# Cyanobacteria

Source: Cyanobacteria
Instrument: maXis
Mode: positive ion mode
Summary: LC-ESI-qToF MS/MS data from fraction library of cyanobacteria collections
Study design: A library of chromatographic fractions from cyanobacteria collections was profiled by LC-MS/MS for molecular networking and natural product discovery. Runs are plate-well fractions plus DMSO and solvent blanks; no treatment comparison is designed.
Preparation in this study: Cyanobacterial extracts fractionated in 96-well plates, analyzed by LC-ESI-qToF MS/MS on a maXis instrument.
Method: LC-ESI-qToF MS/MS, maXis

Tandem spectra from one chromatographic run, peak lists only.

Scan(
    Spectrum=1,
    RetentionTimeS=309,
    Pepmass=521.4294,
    masses=np.array([95.0862, 109.0409, 125.0236, 133.0961, 153.0178, 200.9906, 230.1286, 251.0517, 255.1953, 334.8727, 385.1554, 403.2395, 421.2365, 439.2500, 440.2582, 441.2873, 478.2438, 481.2894]),
    heights=np.array([23, 22, 22, 22, 26, 21, 24, 30, 25, 23, 22, 27, 100, 27, 24, 35, 32, 59])
)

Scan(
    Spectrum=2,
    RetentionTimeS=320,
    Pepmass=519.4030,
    masses=np.array([136.1230, 159.1258, 169.0467, 217.0249, 245.0081, 274.2227, 317.9684, 405.2353, 421.2419, 439.2452, 477.2559, 479.2817, 480.2889, 501.2287, 502.2305, 503.2991, 503.3288, 516.2806]),
    heights=np.array([25, 25, 37, 26, 65, 28, 25, 40, 26, 37, 28, 38, 27, 100, 41, 25, 51, 28])
)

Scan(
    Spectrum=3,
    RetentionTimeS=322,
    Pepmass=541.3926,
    masses=np.array([217.1274, 249.0477, 265.0633, 300.0995, 325.1071, 375.8411, 461.2249, 467.3076, 492.2257, 497.2444, 500.2304, 507.4747, 508.0037, 527.3381, 539.2704, 539.2872, 539.2999, 541.3888]),
    heights=np.array([44, 64, 45, 44, 47, 48, 61, 48, 46, 46, 52, 44, 53, 55, 92, 100, 85, 44])
)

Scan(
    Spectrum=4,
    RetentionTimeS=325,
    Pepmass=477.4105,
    masses=np.array([91.0534, 167.0294, 173.0958, 194.0892, 203.0309, 204.0367, 264.0955, 275.1609, 289.1944, 307.1408, 348.1946, 349.1840, 361.1254, 381.9098, 403.1679, 426.2660, 438.2792, 459.2278]),
    heights=np.array([16, 17, 17, 16, 100, 25, 17, 20, 18, 19, 29, 17, 18, 17, 17, 18, 23, 24])
)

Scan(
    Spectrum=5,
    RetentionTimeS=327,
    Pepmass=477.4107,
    masses=np.array([161.0209, 177.1270, 187.1470, 198.1323, 203.0298, 204.0376, 205.0423, 228.1922, 260.9331, 325.1897, 332.1697, 379.2538, 390.9215, 439.2444, 456.2849, 457.2545, 474.3852, 475.2789]),
    heights=np.array([10, 11, 9, 9, 100, 27, 24, 11, 10, 10, 11, 10, 10, 10, 16, 10, 10, 18])
)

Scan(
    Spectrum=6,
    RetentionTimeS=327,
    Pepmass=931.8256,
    masses=np.array([203.0306, 205.0478, 207.9069, 258.2307, 273.2139, 312.1618, 329.2424, 359.2187, 360.9895, 370.8855, 475.2035, 477.2595, 478.2637, 478.3533, 479.2658, 495.2722, 496.2866, 763.4031]),
    heights=np.array([16, 9, 8, 11, 8, 11, 8, 8, 10, 9, 8, 100, 34, 9, 21, 9, 10, 9])
)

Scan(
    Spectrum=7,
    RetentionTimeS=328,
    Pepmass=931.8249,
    masses=np.array([201.1321, 203.0315, 276.9431, 297.2285, 427.2654, 473.8297, 477.2595, 478.2648, 479.0065, 479.2704, 483.3143, 495.2666, 509.3055, 517.2437, 547.2747, 553.7090, 564.2653, 825.4288]),
    heights=np.array([5, 28, 4, 5, 4, 4, 100, 30, 4, 9, 4, 7, 4, 4, 5, 4, 4, 4])
)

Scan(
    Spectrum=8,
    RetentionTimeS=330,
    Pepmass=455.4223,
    masses=np.array([127.0360, 153.0149, 154.0238, 155.0324, 167.0732, 173.1403, 176.1493, 177.1240, 183.0646, 184.0679, 187.1439, 207.0671, 232.1830, 271.2033, 273.2200, 274.2242, 437.2696, 438.2723]),
    heights=np.array([5, 7, 13, 10, 7, 6, 5, 5, 100, 7, 5, 5, 6, 10, 29, 8, 22, 11])
)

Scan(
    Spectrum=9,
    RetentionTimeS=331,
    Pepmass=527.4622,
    masses=np.array([237.1053, 256.9756, 275.1809, 313.2068, 317.0816, 325.1216, 343.2227, 399.1789, 443.3175, 449.2286, 450.2412, 484.3062, 484.7368, 498.5054, 507.1342, 509.2998, 524.3926, 525.2821]),
    heights=np.array([39, 36, 40, 34, 34, 34, 38, 40, 39, 64, 34, 35, 43, 37, 35, 45, 61, 100])
)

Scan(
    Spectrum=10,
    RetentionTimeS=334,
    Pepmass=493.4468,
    masses=np.array([187.1474, 257.2341, 275.2358, 279.1028, 325.1431, 399.2625, 408.8492, 419.2689, 431.2789, 443.7533, 449.2587, 449.5522, 450.2673, 455.2754, 456.2755, 473.2892, 474.2912, 491.2960]),
    heights=np.array([54, 29, 28, 32, 32, 28, 29, 34, 31, 30, 55, 32, 31, 54, 35, 100, 39, 37])
)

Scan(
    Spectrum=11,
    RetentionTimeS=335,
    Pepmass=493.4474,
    masses=np.array([161.1371, 187.1541, 217.0835, 219.0636, 220.0664, 257.2261, 258.2275, 275.2379, 419.2618, 420.2571, 427.2529, 455.2774, 456.2835, 473.2891, 474.2956, 475.2885, 491.2737, 491.3787]),
    heights=np.array([16, 15, 24, 20, 25, 16, 21, 31, 17, 20, 15, 62, 31, 100, 42, 16, 16, 17])
)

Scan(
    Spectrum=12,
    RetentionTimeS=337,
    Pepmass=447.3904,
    masses=np.array([98.0643, 107.9633, 147.0062, 159.1177, 173.0203, 195.0412, 205.1105, 226.9585, 232.9446, 243.0957, 338.1728, 360.8458, 409.2757, 417.2847, 427.1870, 429.2542, 444.6884, 445.2345]),
    heights=np.array([30, 25, 25, 22, 100, 21, 32, 26, 25, 21, 23, 24, 21, 21, 21, 25, 20, 34])
)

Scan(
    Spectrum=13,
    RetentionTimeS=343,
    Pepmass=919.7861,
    masses=np.array([219.0728, 257.2182, 292.2004, 314.0702, 314.8712, 445.2325, 654.3129, 677.9747, 678.9608, 733.0782, 766.0610, 789.9820, 803.2621, 826.2692, 841.7319, 864.4312, 901.4865, 916.9733]),
    heights=np.array([46, 38, 38, 44, 39, 57, 49, 80, 38, 52, 43, 100, 43, 39, 43, 41, 58, 56])
)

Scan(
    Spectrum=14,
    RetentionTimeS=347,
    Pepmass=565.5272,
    masses=np.array([173.0241, 193.0125, 277.1549, 291.1170, 447.2491, 448.2556, 461.2114, 475.2251, 487.1843, 493.0163, 493.7367, 498.5098, 500.8671, 519.2983, 520.3209, 525.2111, 526.1874, 547.2896]),
    heights=np.array([90, 69, 68, 79, 86, 72, 68, 70, 66, 66, 73, 80, 72, 82, 100, 66, 76, 75])
)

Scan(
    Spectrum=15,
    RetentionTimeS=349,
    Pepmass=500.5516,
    masses=np.array([97.0639, 107.0863, 144.1023, 145.0992, 163.1105, 213.0204, 223.0932, 226.9520, 236.1504, 273.2215, 425.2711, 439.2462, 449.2238, 463.2892, 467.2236, 485.2366, 497.2747, 498.2837]),
    heights=np.array([19, 25, 27, 27, 23, 72, 29, 21, 60, 50, 25, 26, 24, 20, 37, 100, 19, 19])
)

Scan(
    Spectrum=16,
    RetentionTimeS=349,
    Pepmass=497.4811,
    masses=np.array([100.1096, 135.1194, 162.1109, 170.9975, 180.0651, 225.0411, 236.1512, 240.2467, 247.1359, 255.2115, 277.1382, 372.1394, 381.2064, 421.8982, 425.2667, 426.2689, 441.2083, 480.2828]),
    heights=np.array([40, 35, 71, 39, 41, 34, 100, 35, 42, 34, 35, 38, 35, 34, 89, 36, 43, 35])
)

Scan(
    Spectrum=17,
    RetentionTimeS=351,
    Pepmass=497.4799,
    masses=np.array([107.0862, 153.0596, 162.1072, 167.0678, 187.0792, 210.1129, 221.0469, 236.1448, 266.1719, 285.2285, 290.1761, 329.2129, 339.2890, 374.1682, 394.9002, 479.2870, 480.2763, 481.3759]),
    heights=np.array([22, 30, 42, 22, 30, 23, 24, 100, 26, 28, 24, 24, 33, 31, 24, 26, 25, 22])
)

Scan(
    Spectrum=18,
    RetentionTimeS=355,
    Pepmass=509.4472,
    masses=np.array([165.9664, 221.1448, 242.7977, 285.0511, 291.1330, 320.8836, 357.2411, 375.2200, 390.1779, 393.2101, 421.6732, 430.2269, 454.0430, 465.2955, 466.2962, 467.2654, 507.2975, 507.8062]),
    heights=np.array([23, 24, 23, 18, 19, 18, 18, 18, 20, 23, 18, 19, 18, 100, 65, 22, 71, 36])
)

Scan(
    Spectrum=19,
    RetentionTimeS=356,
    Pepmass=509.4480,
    masses=np.array([148.1230, 274.2198, 278.1663, 322.8154, 334.1783, 398.9367, 449.3035, 456.7347, 459.7514, 462.7213, 464.7565, 465.3001, 466.3028, 467.3145, 485.3067, 507.2513, 507.2979, 507.7997]),
    heights=np.array([8, 8, 9, 9, 9, 9, 8, 9, 8, 8, 9, 100, 39, 13, 7, 9, 16, 11])
)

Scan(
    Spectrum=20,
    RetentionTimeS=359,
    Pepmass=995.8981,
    masses=np.array([147.0858, 173.0173, 273.2281, 465.2977, 466.2964, 469.3099, 507.3044, 509.2880, 510.2908, 511.2966, 512.3257, 515.3149, 521.2968, 578.2750, 616.8306, 734.2042, 749.9825, 946.7709]),
    heights=np.array([6, 5, 5, 56, 21, 5, 5, 100, 56, 15, 6, 16, 6, 5, 5, 5, 6, 5])
)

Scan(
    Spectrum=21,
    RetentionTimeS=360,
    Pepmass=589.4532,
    masses=np.array([132.0950, 243.0365, 269.9903, 424.2144, 455.0146, 465.2971, 466.2963, 471.2253, 481.2294, 484.1758, 506.2559, 509.2882, 510.2934, 511.2875, 545.2783, 569.2999, 571.2262, 580.2906]),
    heights=np.array([7, 7, 7, 8, 7, 21, 18, 7, 8, 7, 8, 100, 32, 6, 8, 7, 8, 6])
)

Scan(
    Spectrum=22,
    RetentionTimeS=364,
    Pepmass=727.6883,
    masses=np.array([135.0268, 137.0248, 164.9222, 207.0555, 226.9433, 255.1287, 259.9438, 309.2119, 342.1467, 350.9398, 465.7127, 574.3241, 617.7049, 684.3104, 685.8675, 710.7949, 724.3757, 724.5143]),
    heights=np.array([65, 83, 62, 60, 65, 82, 83, 65, 68, 63, 80, 62, 75, 62, 65, 62, 62, 100])
)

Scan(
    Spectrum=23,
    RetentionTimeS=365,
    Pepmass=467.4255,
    masses=np.array([107.9653, 161.1294, 164.1133, 174.1366, 177.0541, 189.1629, 192.0654, 193.0482, 203.0695, 203.1744, 215.0770, 227.1072, 253.1971, 309.1807, 331.1223, 343.6761, 416.7035, 465.2896]),
    heights=np.array([18, 20, 18, 19, 37, 21, 19, 100, 24, 18, 23, 20, 19, 22, 22, 19, 20, 38])
)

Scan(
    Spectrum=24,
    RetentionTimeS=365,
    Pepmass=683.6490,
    masses=np.array([191.0932, 255.1893, 262.9328, 271.0770, 329.2314, 353.1390, 362.9958, 391.8858, 410.8792, 421.1997, 458.2078, 511.1297, 517.3021, 520.8198, 546.8008, 601.2891, 632.3098, 639.3439]),
    heights=np.array([83, 73, 64, 64, 78, 86, 78, 76, 88, 66, 63, 81, 68, 86, 63, 100, 78, 83])
)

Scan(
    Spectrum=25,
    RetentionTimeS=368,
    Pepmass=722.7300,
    masses=np.array([131.0704, 134.1107, 157.0789, 169.1140, 173.0786, 175.1203, 214.1270, 220.0311, 226.1202, 226.9449, 251.1247, 265.9552, 273.2241, 411.2025, 430.1329, 495.3788, 659.2749, 687.2402]),
    heights=np.array([68, 65, 53, 83, 75, 61, 65, 66, 55, 100, 61, 65, 64, 55, 56, 60, 68, 60])
)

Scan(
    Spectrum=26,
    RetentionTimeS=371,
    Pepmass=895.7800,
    masses=np.array([273.2227, 274.2188, 301.0266, 311.0183, 313.0378, 575.2618, 576.2836, 577.2658, 585.2455, 587.2683, 603.2572, 608.2817, 849.4955, 850.4946, 851.4962, 859.4675, 877.4972, 893.4725]),
    heights=np.array([25, 37, 33, 30, 30, 60, 31, 27, 32, 57, 50, 25, 100, 32, 27, 31, 56, 30])
)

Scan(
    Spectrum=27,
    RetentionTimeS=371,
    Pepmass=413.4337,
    masses=np.array([107.0805, 121.1029, 127.0378, 133.1009, 137.0580, 138.0647, 149.1368, 175.1530, 176.0825, 233.2211, 243.1360, 257.2287, 259.2440, 272.2052, 285.1831, 393.0409, 395.2947, 396.2960]),
    heights=np.array([8, 8, 8, 8, 100, 8, 9, 14, 9, 8, 10, 17, 11, 8, 7, 7, 30, 11])
)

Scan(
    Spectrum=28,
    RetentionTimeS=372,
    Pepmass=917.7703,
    masses=np.array([148.1227, 217.1917, 217.9284, 247.0137, 259.2418, 273.2235, 313.1747, 598.2480, 624.3244, 625.2873, 677.9868, 789.4650, 851.9620, 871.4930, 899.4706, 900.4623, 901.4814, 906.9795]),
    heights=np.array([30, 25, 25, 26, 25, 30, 24, 24, 24, 24, 32, 24, 25, 24, 93, 100, 42, 26])
)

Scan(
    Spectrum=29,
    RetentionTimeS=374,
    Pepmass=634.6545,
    masses=np.array([121.0634, 122.0968, 133.0837, 220.9319, 292.2273, 358.2461, 361.1934, 365.1901, 382.9993, 430.9248, 437.2967, 453.7634, 491.1930, 500.9113, 532.8351, 553.3057, 612.3267, 617.4238]),
    heights=np.array([58, 64, 57, 61, 68, 80, 53, 57, 53, 59, 64, 59, 65, 73, 57, 62, 59, 100])
)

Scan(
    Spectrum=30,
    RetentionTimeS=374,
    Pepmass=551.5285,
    masses=np.array([135.1124, 141.0911, 189.1644, 201.1657, 205.0448, 214.1791, 230.1378, 260.1140, 274.2177, 275.2467, 303.8925, 427.2114, 500.2346, 502.5960, 524.2444, 525.3384, 530.2313, 531.2463]),
    heights=np.array([49, 54, 56, 51, 52, 55, 68, 64, 100, 48, 51, 54, 51, 51, 49, 54, 59, 60])
)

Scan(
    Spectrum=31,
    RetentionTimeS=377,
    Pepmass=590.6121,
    masses=np.array([123.1125, 150.1055, 314.0573, 332.2168, 341.1908, 369.0905, 409.2516, 433.2288, 448.2199, 508.7799, 509.7588, 523.2962, 547.0941, 571.7907, 573.4001, 575.2692, 576.4103, 584.2953]),
    heights=np.array([37, 47, 36, 34, 36, 36, 33, 33, 35, 40, 34, 40, 35, 50, 100, 34, 36, 40])
)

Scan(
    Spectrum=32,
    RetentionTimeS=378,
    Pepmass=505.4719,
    masses=np.array([165.0911, 197.0611, 215.1471, 217.1568, 226.9488, 266.1238, 268.9128, 297.1907, 311.1783, 329.2412, 399.1631, 411.3003, 421.2244, 443.3020, 456.2297, 464.7263, 487.3513, 502.2575]),
    heights=np.array([65, 71, 63, 100, 77, 60, 58, 57, 70, 63, 57, 59, 71, 92, 59, 71, 64, 61])
)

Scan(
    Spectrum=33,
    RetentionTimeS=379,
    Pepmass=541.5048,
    masses=np.array([121.0613, 191.1593, 206.1577, 217.1773, 226.9526, 301.1449, 310.8555, 446.8772, 451.4906, 480.4837, 482.1949, 504.2572, 505.2603, 509.5028, 523.2249, 529.3644, 538.3237, 539.2897]),
    heights=np.array([65, 64, 58, 62, 66, 64, 60, 62, 59, 71, 66, 80, 80, 59, 61, 100, 85, 88])
)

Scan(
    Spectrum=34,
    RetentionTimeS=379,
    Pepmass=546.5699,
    masses=np.array([121.0986, 147.0786, 165.0860, 201.1151, 206.1405, 243.1143, 246.1985, 270.9788, 290.2494, 291.2292, 297.2284, 347.1560, 360.1810, 524.2585, 527.7130, 528.3577, 529.3748, 530.3571]),
    heights=np.array([63, 100, 65, 53, 52, 55, 54, 58, 53, 53, 54, 58, 53, 59, 58, 59, 80, 52])
)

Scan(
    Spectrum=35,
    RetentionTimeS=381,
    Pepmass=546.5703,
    masses=np.array([115.0538, 121.0586, 133.0857, 175.1005, 209.1232, 216.0618, 232.1317, 265.1316, 317.2591, 403.2427, 465.1900, 484.7284, 499.2814, 506.6822, 509.2832, 529.3724, 543.3339, 544.3356]),
    heights=np.array([58, 57, 100, 73, 57, 57, 69, 59, 60, 89, 66, 60, 63, 64, 71, 86, 98, 56])
)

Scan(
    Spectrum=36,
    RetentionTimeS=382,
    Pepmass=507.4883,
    masses=np.array([142.0590, 178.0367, 200.0980, 232.1348, 243.1208, 367.0602, 421.2237, 437.2325, 457.7190, 458.0809, 458.7241, 467.2319, 467.7357, 468.2465, 485.1580, 487.7338, 490.2860, 505.3116]),
    heights=np.array([19, 13, 12, 15, 18, 16, 15, 17, 14, 14, 13, 19, 14, 13, 13, 13, 13, 100])
)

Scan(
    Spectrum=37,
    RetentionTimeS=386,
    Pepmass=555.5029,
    masses=np.array([158.9571, 195.0690, 235.0599, 236.0647, 279.2024, 285.8342, 289.2566, 350.9015, 361.1973, 366.0577, 465.3064, 466.2964, 467.3033, 475.2250, 509.2861, 510.2908, 513.2732, 553.3140]),
    heights=np.array([23, 20, 43, 19, 27, 19, 23, 19, 20, 19, 43, 47, 19, 19, 65, 33, 21, 100])
)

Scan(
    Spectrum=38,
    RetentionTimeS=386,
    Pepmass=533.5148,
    masses=np.array([147.0087, 149.0191, 149.1271, 189.0934, 239.0916, 241.1061, 273.2204, 377.2484, 441.2607, 451.2838, 467.2801, 469.2942, 470.2962, 487.2571, 513.3287, 515.3316, 516.3378, 531.3788]),
    heights=np.array([16, 26, 19, 15, 13, 17, 27, 12, 15, 13, 12, 100, 43, 20, 25, 22, 24, 14])
)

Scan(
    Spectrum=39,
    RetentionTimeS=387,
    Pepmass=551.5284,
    masses=np.array([150.1298, 158.9621, 235.0538, 262.8876, 283.0824, 361.2314, 416.8525, 426.2374, 462.2074, 465.2968, 484.8067, 501.2233, 507.8377, 509.2909, 511.8092, 517.2432, 523.7027, 549.2577]),
    heights=np.array([26, 29, 43, 29, 25, 27, 26, 31, 25, 58, 31, 31, 25, 100, 30, 26, 30, 32])
)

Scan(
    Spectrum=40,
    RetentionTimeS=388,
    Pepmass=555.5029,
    masses=np.array([147.0760, 223.1644, 235.0598, 288.9203, 333.1964, 395.0271, 465.2985, 466.2956, 484.7712, 496.2816, 509.2894, 510.2988, 511.3090, 530.2476, 536.2667, 552.3572, 553.3134, 553.7970]),
    heights=np.array([5, 5, 12, 5, 5, 6, 18, 9, 5, 5, 38, 11, 5, 5, 5, 8, 100, 5])
)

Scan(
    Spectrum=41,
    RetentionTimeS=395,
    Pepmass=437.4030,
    masses=np.array([93.0563, 123.1150, 161.0490, 163.0728, 187.1453, 211.0724, 213.0514, 243.0280, 303.9454, 341.1879, 352.1161, 367.1443, 395.2567, 395.9900, 397.2778, 414.2914, 423.2450, 435.1645]),
    heights=np.array([38, 36, 56, 39, 33, 42, 38, 32, 38, 36, 48, 33, 100, 38, 46, 42, 41, 37])
)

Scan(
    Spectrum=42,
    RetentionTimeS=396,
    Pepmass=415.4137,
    masses=np.array([123.0453, 138.0635, 141.0544, 161.1321, 177.1285, 183.1183, 255.2116, 257.2228, 263.1782, 277.1913, 311.2065, 327.1957, 351.2673, 355.2618, 379.2627, 380.2629, 397.2730, 398.2749]),
    heights=np.array([26, 15, 19, 17, 16, 14, 16, 21, 14, 17, 18, 14, 14, 27, 100, 41, 57, 34])
)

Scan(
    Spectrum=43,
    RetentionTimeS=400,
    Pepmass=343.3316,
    masses=np.array([134.0897, 173.0908, 177.1082, 204.1199, 211.0515, 229.0885, 239.1527, 273.1512, 301.1584, 303.1506, 311.1674, 326.3028, 327.2076, 327.3050, 329.2349, 341.1758, 341.2135, 341.2630]),
    heights=np.array([33, 36, 36, 49, 34, 34, 36, 41, 51, 35, 38, 83, 37, 44, 45, 35, 100, 36])
)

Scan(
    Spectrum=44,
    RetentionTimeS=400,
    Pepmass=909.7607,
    masses=np.array([151.1114, 184.0788, 234.1638, 273.2137, 274.2300, 311.1358, 324.9992, 387.1653, 430.8992, 437.2677, 493.3030, 501.2586, 537.2486, 575.2544, 615.2198, 678.7214, 875.4572, 891.4566]),
    heights=np.array([52, 80, 58, 100, 53, 52, 71, 57, 58, 80, 51, 51, 56, 53, 57, 63, 63, 80])
)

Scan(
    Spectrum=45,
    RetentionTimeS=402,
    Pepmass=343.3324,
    masses=np.array([133.0801, 201.1627, 202.9559, 213.1639, 219.1726, 240.2218, 283.2082, 291.2347, 301.1410, 302.9634, 303.2267, 304.2739, 327.1964, 341.2108, 341.2676]),
    heights=np.array([62, 49, 60, 58, 63, 59, 54, 53, 96, 56, 46, 47, 60, 56, 100])
)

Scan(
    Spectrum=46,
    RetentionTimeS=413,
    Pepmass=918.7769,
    masses=np.array([145.1016, 259.1747, 273.2204, 321.0122, 321.9290, 328.1709, 343.2409, 518.2936, 589.2789, 627.2565, 657.9922, 789.9948, 879.4923, 900.4905, 901.4686, 903.4637, 915.5427, 916.4842]),
    heights=np.array([82, 68, 70, 83, 68, 74, 68, 71, 73, 100, 80, 85, 71, 97, 80, 77, 73, 79])
)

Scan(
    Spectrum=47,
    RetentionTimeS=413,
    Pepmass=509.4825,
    masses=np.array([133.0801, 145.0991, 149.1294, 151.0776, 255.1541, 334.1777, 359.2032, 375.3164, 458.7188, 464.7472, 467.2479, 475.2482, 477.1408, 481.2554, 481.7357, 487.2276, 507.3313, 507.8060]),
    heights=np.array([49, 47, 47, 57, 66, 49, 49, 53, 49, 59, 55, 53, 53, 62, 55, 57, 100, 48])
)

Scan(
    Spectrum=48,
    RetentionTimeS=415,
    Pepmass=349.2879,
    masses=np.array([125.1273, 198.9618, 214.9132, 215.8973, 244.1821, 246.8884, 250.1694, 270.3170, 275.1869, 279.1021, 281.0034, 306.0846]),
    heights=np.array([67, 100, 67, 80, 78, 83, 78, 65, 83, 83, 70, 67])
)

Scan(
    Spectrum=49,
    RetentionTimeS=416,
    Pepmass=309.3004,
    masses=np.array([107.9755, 149.0298, 175.9582, 221.1489, 228.8928, 245.9641, 252.0647, 258.1537, 264.8817, 288.9710, 307.1562]),
    heights=np.array([60, 39, 49, 100, 43, 39, 39, 47, 43, 41, 57])
)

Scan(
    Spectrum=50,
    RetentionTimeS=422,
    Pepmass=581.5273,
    masses=np.array([155.1122, 205.0467, 226.9513, 227.1472, 233.0477, 243.1141, 298.2306, 307.1127, 308.1214, 349.1903, 385.6557, 415.2582, 431.8505, 439.1835, 470.8496, 479.2771, 537.3180, 547.9364]),
    heights=np.array([39, 44, 28, 28, 35, 29, 28, 100, 28, 32, 36, 28, 28, 33, 31, 31, 38, 31])
)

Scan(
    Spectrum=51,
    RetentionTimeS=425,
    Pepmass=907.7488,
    masses=np.array([176.0269, 271.0244, 271.9358, 287.1508, 341.0546, 459.2175, 492.2297, 495.1786, 581.3356, 616.2246, 617.2354, 633.2253, 865.4890, 878.4859, 893.5147, 903.4883, 904.5057, 905.4978]),
    heights=np.array([47, 37, 38, 44, 44, 38, 37, 37, 38, 41, 35, 59, 48, 48, 39, 81, 100, 57])
)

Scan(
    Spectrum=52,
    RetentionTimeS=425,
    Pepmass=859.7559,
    masses=np.array([109.0264, 181.0463, 285.2221, 365.1482, 421.1300, 427.2647, 471.1821, 569.2432, 587.2601, 588.2557, 589.2882, 590.2810, 793.4955, 803.5092, 811.4871, 837.5450, 857.4438, 857.4810]),
    heights=np.array([53, 54, 58, 46, 47, 60, 46, 56, 100, 62, 99, 61, 48, 48, 47, 47, 64, 87])
)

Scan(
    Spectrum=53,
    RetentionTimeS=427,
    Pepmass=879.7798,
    masses=np.array([177.1216, 187.1487, 201.1658, 255.2063, 256.2159, 257.2279, 273.2222, 337.2154, 355.2258, 543.2742, 575.2256, 587.2657, 593.2380, 843.5037, 849.4589, 851.5117, 867.4651, 877.4879]),
    heights=np.array([20, 18, 30, 47, 29, 20, 100, 21, 21, 30, 47, 67, 55, 18, 21, 32, 48, 31])
)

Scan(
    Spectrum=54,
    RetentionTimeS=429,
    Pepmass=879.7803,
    masses=np.array([187.1488, 255.2084, 256.2183, 273.2201, 274.2281, 543.2704, 544.2775, 545.2802, 571.2634, 575.2258, 587.2599, 589.2758, 593.2386, 821.4589, 843.4866, 849.4540, 861.4976, 867.4681]),
    heights=np.array([16, 40, 35, 100, 18, 52, 20, 12, 20, 16, 52, 14, 31, 13, 19, 28, 17, 45])
)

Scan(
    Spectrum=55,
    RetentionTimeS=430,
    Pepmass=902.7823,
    masses=np.array([226.9617, 231.2136, 233.1904, 255.2073, 273.2203, 331.0642, 441.3000, 477.2232, 575.2250, 593.2303, 849.4547, 867.4631, 868.4696, 883.4883, 885.4797, 886.4787, 888.5180, 889.4415]),
    heights=np.array([40, 40, 46, 51, 78, 35, 35, 57, 69, 81, 45, 62, 45, 36, 100, 96, 47, 35])
)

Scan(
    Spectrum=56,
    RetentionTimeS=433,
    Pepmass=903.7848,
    masses=np.array([149.1404, 273.2193, 396.0006, 530.3027, 594.2326, 615.2086, 616.2323, 629.2662, 691.8577, 850.4613, 867.4916, 868.4653, 885.4771, 885.5712, 886.4769, 886.5154, 887.4960, 901.4778]),
    heights=np.array([36, 68, 39, 29, 44, 38, 30, 30, 39, 34, 45, 39, 100, 39, 39, 45, 37, 61])
)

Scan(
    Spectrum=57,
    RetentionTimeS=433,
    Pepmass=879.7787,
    masses=np.array([95.0818, 135.1147, 145.1002, 149.1376, 187.1473, 241.1928, 256.2156, 257.2287, 273.2213, 449.2970, 575.2297, 589.2734, 593.2397, 842.4622, 865.4854, 867.4622, 868.4709, 877.4840]),
    heights=np.array([30, 21, 19, 21, 24, 27, 53, 33, 100, 23, 31, 25, 71, 28, 19, 30, 25, 25])
)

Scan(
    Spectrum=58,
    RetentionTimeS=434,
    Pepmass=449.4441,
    masses=np.array([127.1140, 151.0776, 171.1301, 175.0936, 212.1137, 213.1437, 260.2488, 273.2251, 280.1373, 287.2419, 289.1403, 297.1046, 323.2834, 371.2493, 392.2639, 402.2415, 409.2593, 431.2470]),
    heights=np.array([78, 82, 78, 78, 80, 69, 74, 71, 72, 69, 71, 74, 86, 78, 72, 100, 69, 97])
)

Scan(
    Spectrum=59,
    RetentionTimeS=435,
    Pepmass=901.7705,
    masses=np.array([149.1319, 173.0957, 203.1403, 273.2200, 288.9407, 295.2111, 297.0360, 329.0292, 359.2259, 451.9131, 481.2862, 745.3738, 857.4916, 883.5297, 885.4838, 887.4967, 899.4894, 899.5317]),
    heights=np.array([57, 55, 51, 71, 48, 50, 50, 52, 51, 53, 50, 53, 48, 49, 84, 49, 84, 100])
)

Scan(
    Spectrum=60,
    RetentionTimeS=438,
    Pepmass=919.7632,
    masses=np.array([133.0987, 199.1561, 203.1917, 220.0016, 226.9557, 288.0185, 338.2280, 433.1878, 437.2848, 447.2440, 460.8699, 529.0534, 537.9647, 696.4406, 788.0974, 863.9636, 917.4418, 917.5029]),
    heights=np.array([59, 59, 84, 64, 65, 81, 59, 80, 73, 65, 61, 70, 66, 61, 66, 62, 62, 100])
)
